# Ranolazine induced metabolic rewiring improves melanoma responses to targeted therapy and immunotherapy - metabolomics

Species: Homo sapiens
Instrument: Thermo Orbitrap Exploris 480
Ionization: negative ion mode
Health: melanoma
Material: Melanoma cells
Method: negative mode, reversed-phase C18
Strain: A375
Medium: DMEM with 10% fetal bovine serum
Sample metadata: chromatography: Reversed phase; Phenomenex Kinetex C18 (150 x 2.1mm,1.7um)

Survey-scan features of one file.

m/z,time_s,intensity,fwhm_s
156.991,44,5.6e5,11
113.993,44,3.1e5,1
637.967,44,2.9e5,4
127.004,44,1.9e5,3
454.930,44,1.5e5,3
765.984,45,2.0e5,4
615.953,45,1.3e5,2
555.963,45,1.1e5,3
673.028,45,1.5e5,5
180.067,45,3.5e5,1
779.960,45,1.3e5,2
303.005,45,1.2e5,3
697.997,46,3.6e5,3
553.012,46,1.8e5,6
562.994,46,1.6e5,5
862.003,46,1.6e5,4
732.494,46,1.5e5,4
165.028,46,1.3e5,2
294.094,46,1.2e5,2
825.976,46,2.5e5,2
332.003,46,2.2e5,6
794.966,46,2.2e5,5
649.030,46,2.1e5,2
683.941,46,1.7e5,3
731.033,46,1.6e5,5
799.975,46,1.5e5,2
385.008,46,1.3e5,2
562.936,46,1.3e5,2
820.918,46,1.2e5,5
591.025,46,7.3e5,5
844.964,46,6.0e5,4
743.973,46,5.4e5,2
912.952,46,5.1e5,5
577.010,46,4.8e5,5
702.970,46,4.7e5,3
926.967,46,4.4e5,5
316.984,46,4.4e5,12
649.989,46,4.3e5,2
731.992,46,3.7e5,4
649.947,46,3.0e5,3
777.966,46,2.7e5,1
813.995,46,2.2e5,5
538.965,46,2.2e5,6
712.963,46,2.2e5,6
546.980,46,1.8e5,4
621.470,46,1.7e5,2
386.943,46,1.7e5,4
833.964,46,1.5e5,3
740.481,46,1.3e5,3
546.962,46,6.1e5,7
398.987,46,4.8e5,5
668.977,46,4.2e5,4
884.956,46,3.6e5,4
654.962,46,3.5e5,4
710.969,46,3.3e5,3
601.979,46,3.1e5,4
647.972,46,3.0e5,2
695.964,46,2.8e5,4
672.991,46,2.5e5,6
847.988,46,2.5e5,2
127.038,46,2.4e5,5
846.980,46,2.2e5,2
952.943,46,2.2e5,3
690.949,46,2.2e5,4
510.980,46,2.2e5,6
594.990,46,2.1e5,2
346.974,46,2.1e5,10
791.982,46,2.0e5,3
662.471,46,2.0e5,4
668.958,46,2.0e5,7
902.922,46,1.8e5,2
859.971,46,1.8e5,5
278.986,46,1.7e5,7
532.947,46,1.7e5,6
497.963,46,1.6e5,5
658.976,46,1.6e5,4
689.952,46,1.4e5,4
815.943,46,1.3e5,3
750.961,46,1.3e5,2
647.955,46,1.2e5,4
822.983,46,1.1e5,2
806.987,47,7.4e5,5
696.989,47,6.3e5,5
762.961,47,6.2e5,5
579.966,47,5.8e5,2
227.398,47,5.8e5,1
778.992,47,5.5e5,4
748.945,47,5.5e5,4
620.966,47,5.2e5,3
830.948,47,5.0e5,4
627.976,47,4.9e5,4
628.966,47,4.8e5,6
802.954,47,4.0e5,5
464.959,47,3.8e5,11
576.952,47,3.8e5,7
480.991,47,3.5e5,7
630.959,47,3.2e5,6
837.956,47,3.0e5,2
428.977,47,2.9e5,5
784.974,47,2.6e5,3
707.943,47,2.6e5,3
751.960,47,2.4e5,2
860.995,47,2.4e5,5
870.941,47,2.4e5,5
548.957,47,2.4e5,7
565.969,47,2.4e5,3
709.979,47,2.3e5,4
721.959,47,2.3e5,3
822.006,47,2.2e5,5
639.956,47,2.0e5,4
602.977,47,2.0e5,2
860.937,47,2.0e5,4
813.016,47,2.0e5,2
697.957,47,2.0e5,4
553.990,47,1.9e5,7
608.946,47,1.9e5,3
918.979,47,1.8e5,5
101.061,47,1.8e5,56
897.946,47,1.6e5,2
305.011,47,1.5e5,2
900.972,47,1.5e5,5
685.931,47,1.4e5,5
756.933,47,1.3e5,3
623.982,47,1.3e5,2
801.928,47,1.3e5,3
734.948,47,1.2e5,3
590.968,47,6.2e5,5
360.990,47,6.0e5,5
661.970,47,5.1e5,4
442.993,47,5.1e5,5
586.974,47,4.8e5,3
672.971,47,4.8e5,6
508.964,47,4.7e5,4
682.974,47,4.4e5,6
764.977,47,3.7e5,4
524.996,47,3.5e5,5
754.973,47,3.5e5,4
599.962,47,3.5e5,4
640.964,47,3.5e5,4
755.953,47,3.4e5,3
658.955,47,3.2e5,5
681.964,47,3.1e5,4
750.980,47,2.9e5,4
740.958,47,2.8e5,5
786.922,47,2.8e5,5
567.986,47,2.6e5,5
845.968,47,2.6e5,2
722.968,47,2.4e5,2
898.935,47,2.3e5,3
664.984,47,2.3e5,3
688.973,47,2.0e5,4
115.076,47,2.0e5,51
822.961,47,1.9e5,5
635.994,47,1.9e5,5
950.929,47,1.8e5,5
676.963,47,1.8e5,2
606.998,47,1.7e5,4
234.981,47,1.7e5,21
688.945,47,1.7e5,3
818.969,47,1.6e5,5
715.958,47,1.5e5,3
611.943,47,1.5e5,4
580.468,47,1.4e5,5
890.944,47,1.4e5,5
736.924,47,1.2e5,4
661.928,47,1.2e5,1
825.935,47,1.1e5,2
621.947,47,1.1e5,4
797.456,47,9.6e4,3
613.960,47,4.2e5,3
633.956,47,3.4e5,4
736.965,47,3.0e5,2
789.946,47,2.1e5,4
592.954,47,1.9e5,5
760.927,47,1.7e5,4
681.937,47,1.5e5,4
722.939,47,1.4e5,2
504.971,47,1.4e5,4
778.468,47,1.1e5,3
907.978,47,1.0e5,2
868.925,47,2.8e5,2
606.970,47,2.6e5,4
808.939,47,2.0e5,4
726.932,47,1.5e5,2
651.937,47,1.4e5,3
594.961,47,1.2e5,2
846.923,47,1.1e5,4
561.981,48,2.5e5,8
648.951,48,2.1e5,3
788.938,48,2.1e5,5
652.945,48,1.9e5,4
669.957,48,1.8e5,4
645.937,48,1.5e5,4
524.967,48,1.2e5,4
545.973,48,2.9e5,2
572.959,48,2.9e5,3
558.961,48,2.7e5,5
704.919,48,2.7e5,6
673.950,48,2.7e5,5
479.978,48,2.2e5,6
606.941,48,1.9e5,4
142.975,48,1.9e5,8
719.924,48,1.8e5,2
778.935,48,1.7e5,3
655.960,48,1.5e5,4
587.953,48,1.5e5,4
693.946,48,1.4e5,3
734.929,48,1.3e5,4
842.930,48,1.2e5,2
635.962,48,1.2e5,2
708.446,48,1.0e5,2
666.942,48,5.6e5,6
494.949,48,2.9e5,8
854.910,48,2.4e5,5
767.934,48,2.2e5,3
586.955,48,2.1e5,10
551.953,48,1.9e5,5
625.941,48,1.8e5,5
936.913,48,1.7e5,5
496.010,48,1.6e5,5
818.927,48,1.3e5,5
141.014,48,5.3e5,2
720.950,48,3.4e5,5
591.947,48,2.8e5,4
772.907,48,2.0e5,6
142.996,48,1.9e5,12
644.929,48,1.6e5,3
696.931,48,1.5e5,5
87.045,48,1.4e5,29
750.960,48,1.4e5,2
165.028,48,1.4e5,2
587.476,48,1.3e5,4
656.911,48,1.3e5,3
764.919,48,1.0e5,4
404.998,48,9.5e4,1
892.886,48,9.5e4,2
130.051,48,8.9e4,72
744.912,49,1.6e5,4
599.934,49,1.2e5,2
908.918,49,1.2e5,4
576.926,49,6.8e4,4
518.967,49,7.4e5,9
382.956,49,3.8e5,18
624.932,49,2.5e5,6
706.935,49,2.2e5,7
622.916,49,2.1e5,6
161.046,49,1.9e5,36
603.928,49,1.7e5,1
826.915,49,1.7e5,5
386.943,49,1.6e5,9
126.998,49,1.2e5,2
682.916,49,1.1e5,5
200.955,49,1.1e5,4
705.926,49,9.9e4,5
598.955,49,6.5e5,6
600.971,49,6.0e5,7
436.964,49,5.6e5,10
516.952,49,4.8e5,9
227.401,49,3.8e5,2
638.947,49,3.2e5,6
344.958,49,2.1e5,10
543.937,49,1.6e5,2
412.946,49,1.6e5,10
654.921,49,1.5e5,2
678.923,49,1.4e5,3
330.943,49,1.4e5,11
570.942,49,1.3e5,5
812.898,49,1.2e5,4
600.913,49,1.2e5,6
452.938,49,1.2e5,6
692.939,49,1.1e5,2
127.051,49,7.7e4,6
810.883,49,7.7e4,5
384.951,50,1.2e5,2
454.930,50,1.1e5,9
787.928,50,8.5e4,2
250.000,50,6.2e4,6
679.425,50,5.2e4,2
584.939,50,4.2e5,8
608.900,50,1.7e5,6
796.868,50,9.5e4,6
451.983,50,9.2e4,6
686.869,50,7.6e4,6
690.903,50,2.1e5,7
509.944,50,1.5e5,4
662.908,50,1.3e5,5
610.916,50,1.1e5,6
657.918,50,9.2e4,4
71.014,50,8.8e4,1
544.945,50,8.4e4,2
840.893,50,7.8e4,4
572.939,50,7.3e4,8
466.954,50,1.5e5,8
521.924,50,9.9e4,2
788.881,50,7.2e4,2
760.885,50,6.4e4,2
652.927,51,1.7e5,11
616.916,51,9.5e4,2
728.880,51,9.2e4,6
514.917,51,5.9e4,6
754.858,51,5.0e4,6
532.926,51,1.1e5,6
640.905,51,8.6e4,5
555.918,51,8.3e4,5
577.931,51,6.9e4,4
560.894,51,6.4e4,6
638.889,51,6.3e4,4
716.880,51,6.1e4,5
398.930,51,5.6e4,7
262.955,51,2.5e5,11
648.893,51,9.3e4,6
529.940,51,9.2e4,3
878.871,51,8.1e4,5
596.920,51,7.6e4,4
519.971,51,7.6e4,4
384.972,51,6.3e4,2
434.949,51,3.9e5,9
504.952,51,2.5e5,12
556.944,51,2.4e5,7
570.924,51,1.8e5,9
542.929,51,1.8e5,9
460.925,51,1.7e5,10
180.067,51,1.6e5,4
730.896,51,1.1e5,5
564.874,51,1.0e5,6
71.014,51,9.8e4,3
646.877,51,9.6e4,6
315.972,51,8.3e4,6
558.902,51,7.7e4,2
412.920,51,7.3e4,6
596.879,51,7.2e4,4
370.935,51,7.2e4,9
567.899,51,5.8e4,2
227.400,52,2.6e5,5
474.941,52,2.2e5,8
99.008,52,8.9e4,1
243.062,52,7.7e4,4
490.915,52,6.4e4,6
585.944,52,6.3e4,5
179.056,52,5.9e4,4
746.870,52,5.9e4,2
836.860,52,5.7e4,2
207.051,52,5.4e4,4
624.874,52,5.1e4,4
422.949,52,2.0e5,12
198.075,52,1.1e5,4
580.905,52,1.0e5,6
572.918,52,7.9e4,5
450.923,52,7.7e4,7
556.886,52,5.4e4,5
678.882,52,5.1e4,3
89.024,52,5.2e5,7
540.913,52,1.8e5,7
164.978,52,1.1e5,11
170.080,52,5.1e4,2
502.936,53,3.5e5,8
300.953,53,2.8e5,16
100.986,53,2.1e5,12
141.014,53,1.7e5,5
304.940,53,1.3e5,12
714.865,53,1.1e5,6
604.866,53,6.4e4,5
492.907,53,6.1e4,6
354.961,53,4.8e5,12
302.948,53,9.8e4,11
758.891,53,7.1e4,7
288.932,53,5.8e4,10
512.881,53,5.5e4,5
614.950,53,5.1e4,10
338.930,53,2.5e5,10
526.897,53,1.3e5,7
372.927,53,1.1e5,8
76.988,53,5.8e4,9
634.877,53,5.0e4,4
670.838,53,8.3e4,3
782.853,53,6.9e4,1
478.891,53,6.4e4,4
552.874,53,6.0e4,3
230.947,53,5.4e4,6
272.958,54,4.4e5,11
352.945,54,4.4e5,9
228.932,54,1.9e5,8
94.981,54,1.5e5,11
488.920,54,1.4e5,10
632.862,54,1.1e5,6
188.939,54,1.1e5,9
248.939,54,1.1e5,12
594.885,54,7.9e4,9
566.890,54,7.8e4,7
498.902,54,7.4e4,8
176.984,54,6.8e4,20
328.901,54,6.2e4,2
128.981,54,6.1e4,10
590.851,54,5.6e4,4
520.926,54,5.3e4,7
522.917,54,5.2e4,8
668.900,54,5.0e4,2
700.849,54,5.0e4,7
220.945,54,9.6e4,13
588.835,54,5.5e4,6
